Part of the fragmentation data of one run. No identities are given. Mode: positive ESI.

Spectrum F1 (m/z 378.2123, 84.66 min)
Mz = np.array([98.9412, 315.2733, 318.2913, 319.1509, 320.0276, 336.2490, 342.2935, 343.1194, 360.2378, 361.1485])
y = np.array([202, 129, 318, 131, 173, 131, 118, 127, 999, 593])

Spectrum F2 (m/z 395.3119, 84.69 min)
Mz = np.array([109.1023, 151.1105, 193.0941, 307.1943, 335.2634, 337.2222, 349.3318, 359.4175, 377.2459, 378.2397])
y = np.array([110, 130, 88, 95, 270, 112, 111, 207, 999, 154])

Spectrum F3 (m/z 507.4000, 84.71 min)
Mz = np.array([419.2548, 433.2900, 447.2833, 448.3133, 449.7653, 461.3997, 462.3671, 471.4685, 489.3788, 490.3019])
y = np.array([135, 92, 259, 94, 369, 126, 849, 137, 999, 213])

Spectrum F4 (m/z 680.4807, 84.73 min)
Mz = np.array([568.4668, 608.5309, 620.4940, 622.4862, 623.7255, 624.5216, 626.9769, 645.5364, 662.5251, 663.4974])
y = np.array([63, 53, 122, 62, 78, 310, 56, 55, 999, 342])

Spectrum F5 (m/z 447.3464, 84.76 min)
Mz = np.array([99.0828, 141.0502, 149.0135, 289.0592, 307.1060])
y = np.array([159, 711, 42, 999, 298])

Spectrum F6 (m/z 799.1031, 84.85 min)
Mz = np.array([184.0066, 657.6471, 658.7040, 669.5098, 738.8123, 739.6259, 740.8018, 763.6907, 780.7300, 781.7064])
y = np.array([254, 157, 178, 190, 253, 999, 629, 164, 746, 805])

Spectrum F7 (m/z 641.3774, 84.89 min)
Mz = np.array([195.0439, 283.3329, 405.4049, 469.3994, 511.2855, 581.2783, 583.3715, 622.6694, 623.5848, 624.3693])
y = np.array([299, 286, 162, 193, 166, 253, 207, 227, 999, 185])

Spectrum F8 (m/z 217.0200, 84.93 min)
Mz = np.array([154.9579, 157.0874, 158.0314, 159.0081, 173.0797, 175.1384, 175.9988, 189.1516, 199.0944, 200.1362])
y = np.array([300, 787, 102, 104, 667, 158, 508, 164, 999, 240])

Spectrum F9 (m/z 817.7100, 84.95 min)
Mz = np.array([183.9836, 184.9970, 687.5983, 729.6173, 757.6743, 759.8931, 771.8962, 799.0621, 799.7510, 800.6814])
y = np.array([999, 238, 68, 92, 258, 73, 76, 89, 538, 124])

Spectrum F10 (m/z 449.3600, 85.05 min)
Mz = np.array([85.0954, 99.1153, 141.0543, 142.0708, 289.2131, 290.1793, 291.1402, 308.1803, 309.2481, 431.3651])
y = np.array([283, 244, 716, 552, 407, 987, 999, 283, 339, 839])

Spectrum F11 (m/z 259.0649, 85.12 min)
Mz = np.array([156.9039, 161.1329, 175.1710, 185.1592, 199.1159, 201.0781, 213.1260, 217.0817, 241.1684, 242.1092])
y = np.array([301, 148, 139, 206, 430, 165, 171, 827, 999, 460])

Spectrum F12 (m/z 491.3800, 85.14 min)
Mz = np.array([392.4100, 403.2820, 417.2293, 431.2412, 433.3354, 435.2190, 455.1805, 473.3614, 474.3576, 482.7975])
y = np.array([98, 155, 93, 290, 143, 118, 87, 999, 158, 75])

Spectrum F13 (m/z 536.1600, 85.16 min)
Mz = np.array([149.0448, 167.0553, 221.0842, 281.0512, 299.0618, 344.9762, 359.0285, 415.0366, 417.8574, 476.8704])
y = np.array([670, 138, 125, 854, 999, 310, 140, 367, 380, 170])

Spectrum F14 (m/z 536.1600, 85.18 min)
Mz = np.array([280.9919, 503.0796, 517.4743, 519.0546, 519.8027])
y = np.array([222, 340, 41, 999, 30])

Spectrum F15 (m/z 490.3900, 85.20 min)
Mz = np.array([391.2305, 402.2285, 403.3304, 432.3354, 445.2967, 455.2785, 472.2972, 473.4023, 481.2855, 490.3866])
y = np.array([671, 189, 90, 229, 205, 190, 999, 543, 93, 853])

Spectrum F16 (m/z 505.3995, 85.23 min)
Mz = np.array([313.2186, 403.2345, 431.3207, 445.4063, 446.5211, 447.1774, 461.0476, 487.3487, 488.3248, 497.1131])
y = np.array([91, 102, 161, 334, 82, 215, 83, 999, 181, 226])

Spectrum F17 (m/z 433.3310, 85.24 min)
Mz = np.array([85.0642, 127.0152, 141.0303, 275.0132, 289.0275, 293.0905, 307.1002, 320.8702, 322.8596, 415.2844])
y = np.array([295, 538, 676, 956, 999, 297, 225, 525, 395, 245])

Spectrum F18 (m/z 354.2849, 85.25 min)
Mz = np.array([103.0821, 175.0916, 337.2543])
y = np.array([999, 678, 295])

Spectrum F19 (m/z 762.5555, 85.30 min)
Mz = np.array([100.1122, 184.0732, 185.0767, 495.2656, 551.3276, 607.3907])
y = np.array([999, 960, 35, 76, 143, 101])

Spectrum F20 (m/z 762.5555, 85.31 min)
Mz = np.array([183.9635, 607.5186, 662.6166, 663.4282, 664.4155, 744.7305])
y = np.array([250, 73, 42, 999, 41, 94])

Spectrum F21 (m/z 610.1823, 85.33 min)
Mz = np.array([149.0448, 221.0842, 239.0947, 281.0511, 283.2626, 285.0096, 299.0617, 355.0697, 400.9847, 415.0366])
y = np.array([163, 299, 120, 142, 79, 287, 195, 999, 107, 95])

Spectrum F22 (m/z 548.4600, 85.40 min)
Mz = np.array([100.1122, 101.0511, 101.1154, 102.1180, 193.9535, 218.8977, 245.8234, 305.1397, 306.1413, 488.4106])
y = np.array([999, 41, 104, 41, 38, 38, 43, 64, 57, 42])

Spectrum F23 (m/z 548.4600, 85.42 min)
Mz = np.array([306.1382, 418.3044, 448.4464, 449.3919, 475.4455, 488.4108, 490.4666, 513.2800, 530.3937, 531.3292])
y = np.array([100, 123, 208, 230, 193, 191, 134, 133, 999, 583])

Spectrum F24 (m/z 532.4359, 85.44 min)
Mz = np.array([433.3127, 445.4365, 458.3815, 472.2075, 474.3811, 490.4242, 496.4185, 497.3344, 514.3361, 515.3726])
y = np.array([328, 76, 51, 195, 153, 56, 54, 104, 571, 999])

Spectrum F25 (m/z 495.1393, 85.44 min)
Mz = np.array([259.0648, 327.0784, 383.1406, 439.2032])
y = np.array([999, 41, 172, 316])

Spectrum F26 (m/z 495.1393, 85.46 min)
Mz = np.array([258.9680, 435.2346, 439.1797, 450.3334, 476.3963, 477.3545])
y = np.array([999, 65, 393, 31, 55, 108])

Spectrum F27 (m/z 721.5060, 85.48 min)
Mz = np.array([95.1320, 100.1125, 105.8745, 149.8539, 155.0997, 184.0733, 185.0771, 381.7964, 496.7589, 612.7433])
y = np.array([42, 73, 47, 52, 46, 999, 125, 70, 61, 57])

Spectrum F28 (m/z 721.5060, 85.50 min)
Mz = np.array([184.0948, 475.4418, 517.4371, 597.6667, 633.3595, 647.5974, 661.5366, 663.4669, 703.6047, 704.6819])
y = np.array([238, 182, 160, 185, 228, 157, 489, 282, 999, 200])

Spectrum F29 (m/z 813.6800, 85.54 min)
Mz = np.array([183.9641, 628.5480, 673.6337, 739.5365, 753.6881, 754.5582, 756.7216, 795.6455, 796.7091])
y = np.array([999, 119, 49, 36, 62, 42, 36, 337, 82])

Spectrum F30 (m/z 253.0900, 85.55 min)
Mz = np.array([100.1122, 108.9266, 116.9682, 126.9372, 132.9629, 150.9733, 168.9840, 195.0363, 195.1008, 211.0307])
y = np.array([65, 689, 72, 138, 205, 50, 999, 64, 43, 200])

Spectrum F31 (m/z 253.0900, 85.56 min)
Mz = np.array([123.0579, 168.8974, 192.9250, 194.9197, 197.1010, 207.2104, 210.9321, 217.1087, 235.1009, 236.0985])
y = np.array([37, 76, 206, 234, 41, 50, 999, 110, 607, 43])

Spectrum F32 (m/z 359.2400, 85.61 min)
Mz = np.array([123.1398, 137.1087, 211.1233, 271.1234, 299.0682, 301.2140, 317.0345, 323.2624, 341.2468, 342.1737])
y = np.array([174, 110, 99, 187, 241, 116, 222, 151, 999, 403])

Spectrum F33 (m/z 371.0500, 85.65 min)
Mz = np.array([116.9682, 195.0360, 268.9500, 310.9972, 329.0078, 353.0439, 371.0554])
y = np.array([137, 999, 82, 112, 107, 41, 51])

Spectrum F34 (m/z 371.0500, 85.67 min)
Mz = np.array([128.9913, 146.9528, 195.0266, 241.0740, 259.1107, 311.0802, 328.9880, 352.3386, 353.1759, 355.0331])
y = np.array([223, 187, 256, 264, 864, 186, 999, 157, 376, 553])

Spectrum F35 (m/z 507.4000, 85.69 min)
Mz = np.array([419.3636, 447.2784, 448.3200, 449.4474, 450.1364, 461.3711, 462.3386, 471.4089, 489.3656, 490.3373])
y = np.array([83, 221, 109, 153, 124, 153, 664, 83, 999, 126])

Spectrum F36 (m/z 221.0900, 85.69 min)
Mz = np.array([102.9525, 104.9681, 116.9681, 118.9837, 132.9994, 160.9267, 161.0306, 179.0412, 221.0878])
y = np.array([21, 51, 36, 480, 35, 16, 379, 120, 999])

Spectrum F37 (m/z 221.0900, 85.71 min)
Mz = np.array([133.0571, 147.0811, 160.9816, 163.0563, 175.1564, 179.0946, 179.9975, 193.1349, 203.0861, 203.9761])
y = np.array([99, 91, 430, 144, 162, 121, 126, 160, 999, 96])

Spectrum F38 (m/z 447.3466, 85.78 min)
Mz = np.array([85.1024, 141.0376, 148.9326, 289.0525, 307.1650])
y = np.array([158, 694, 53, 999, 322])

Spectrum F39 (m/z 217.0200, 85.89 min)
Mz = np.array([133.0206, 147.0530, 154.9632, 157.0719, 157.9540, 172.9771, 175.1048, 175.9317, 199.0696, 200.1373])
y = np.array([147, 163, 412, 827, 173, 690, 173, 528, 999, 192])

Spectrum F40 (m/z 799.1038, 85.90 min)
Mz = np.array([100.1123, 146.9820, 184.0733, 314.9248, 383.2043, 427.0585, 428.0624, 429.0639, 593.5898, 739.5620])
y = np.array([167, 184, 999, 91, 74, 83, 95, 410, 72, 140])

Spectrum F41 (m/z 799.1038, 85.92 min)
Mz = np.array([183.9873, 613.5283, 657.7188, 669.5504, 738.6211, 739.6923, 740.7572, 755.6001, 780.8708, 781.7163])
y = np.array([154, 130, 148, 115, 260, 753, 392, 248, 516, 999])

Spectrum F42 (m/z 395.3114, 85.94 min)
Mz = np.array([109.0837, 123.0831, 137.0141, 151.1052, 193.1102, 335.1738, 359.2708, 377.2002, 378.2651, 395.3087])
y = np.array([101, 149, 116, 146, 138, 324, 207, 999, 165, 312])

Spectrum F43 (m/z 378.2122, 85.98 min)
Mz = np.array([97.0715, 98.9922, 101.0997, 318.1378, 319.1038, 320.1860, 342.3777, 359.3439, 360.3694, 361.2838])
y = np.array([175, 175, 131, 322, 161, 206, 138, 267, 999, 811])

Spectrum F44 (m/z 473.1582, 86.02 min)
Mz = np.array([103.0755, 116.9679, 195.0356, 209.0778, 237.0825, 255.1200, 267.1187, 341.1573, 361.1566, 417.2190])
y = np.array([110, 160, 999, 58, 375, 62, 80, 73, 108, 121])

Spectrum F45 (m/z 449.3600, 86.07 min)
Mz = np.array([141.0468, 142.0872, 289.0018, 290.1199, 291.1092, 308.1284, 309.1232, 389.2303, 431.3304, 449.3574])
y = np.array([712, 700, 416, 943, 999, 283, 267, 239, 762, 635])

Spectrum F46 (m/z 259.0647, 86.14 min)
Mz = np.array([156.9164, 175.0745, 185.0717, 199.1327, 201.0979, 217.0833, 231.1475, 240.2546, 241.1733, 242.0854])
y = np.array([305, 176, 159, 497, 129, 656, 165, 160, 999, 704])

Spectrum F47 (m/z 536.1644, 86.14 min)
Mz = np.array([149.0448, 221.0842, 223.0636, 281.0512, 299.0618, 344.9763, 359.0285, 415.0367, 417.8568, 476.8701])
y = np.array([619, 125, 116, 836, 999, 221, 167, 504, 311, 290])

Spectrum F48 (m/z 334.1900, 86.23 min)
Mz = np.array([97.0437, 101.0380, 109.0748, 113.0365, 167.0835, 169.0901, 171.0897, 274.2330, 316.2463, 317.1110])
y = np.array([344, 589, 333, 452, 266, 338, 305, 280, 621, 999])

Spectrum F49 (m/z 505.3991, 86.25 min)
Mz = np.array([311.1545, 411.4409, 417.2985, 431.4604, 445.2897, 447.0429, 460.4405, 487.4312, 488.3093, 497.3060])
y = np.array([104, 116, 217, 160, 520, 922, 188, 999, 328, 145])

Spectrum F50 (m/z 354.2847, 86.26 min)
Mz = np.array([103.0348, 175.0518, 337.2498])
y = np.array([999, 660, 302])

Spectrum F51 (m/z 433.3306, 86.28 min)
Mz = np.array([127.0307, 141.0311, 275.0509, 289.0648, 293.1344, 307.0976, 320.8996, 322.8522, 415.2787, 433.3242])
y = np.array([559, 606, 999, 885, 250, 242, 596, 469, 220, 179])

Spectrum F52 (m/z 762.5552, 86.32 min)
Mz = np.array([100.1122, 184.0732, 185.0769, 495.2656, 551.3277, 607.3898])
y = np.array([994, 999, 31, 84, 145, 90])

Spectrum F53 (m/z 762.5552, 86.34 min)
Mz = np.array([184.0503, 607.4702, 663.4674, 664.2471, 743.8789, 744.7180])
y = np.array([297, 90, 999, 51, 35, 75])

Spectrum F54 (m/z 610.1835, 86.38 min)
Mz = np.array([149.0447, 221.0841, 239.0948, 281.0511, 283.2632, 285.0096, 299.0616, 355.0696, 400.9842, 415.0363])
y = np.array([200, 310, 136, 163, 116, 355, 211, 999, 117, 111])

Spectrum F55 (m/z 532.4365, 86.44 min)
Mz = np.array([433.2803, 445.3566, 458.2717, 472.4726, 474.2650, 475.2602, 489.3288, 497.3911, 514.3751, 515.4255])
y = np.array([398, 66, 64, 166, 169, 97, 67, 72, 573, 999])

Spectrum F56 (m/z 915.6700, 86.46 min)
Mz = np.array([469.3092, 855.7438, 857.6769, 897.0350, 897.8478, 898.7858])
y = np.array([999, 87, 33, 76, 138, 40])

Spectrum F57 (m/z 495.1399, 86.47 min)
Mz = np.array([259.0649, 327.0781, 383.1407, 439.2030])
y = np.array([999, 58, 229, 316])

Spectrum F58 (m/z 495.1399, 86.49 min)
Mz = np.array([259.0501, 435.1747, 439.2224, 476.4561, 477.4234])
y = np.array([999, 73, 307, 65, 95])

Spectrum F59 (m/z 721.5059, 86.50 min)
Mz = np.array([123.0418, 132.0165, 177.0896, 181.0842, 182.8780, 184.0730, 185.0768, 191.9333, 422.3655, 448.2392])
y = np.array([49, 50, 45, 52, 50, 999, 145, 46, 46, 47])

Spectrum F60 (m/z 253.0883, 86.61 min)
Mz = np.array([168.9311, 178.9202, 192.9815, 194.9783, 197.1543, 207.2565, 210.9408, 217.1352, 225.1957, 235.1107])
y = np.array([89, 52, 191, 154, 51, 59, 999, 141, 40, 599])

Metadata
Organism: Mus musculus
Mass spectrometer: LTQ Orbitrap Velos
Time: 7 days
Material: lung
Method: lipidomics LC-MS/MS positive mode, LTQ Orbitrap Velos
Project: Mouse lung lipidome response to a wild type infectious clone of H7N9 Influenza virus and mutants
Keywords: omics, lipidomics, H7N9
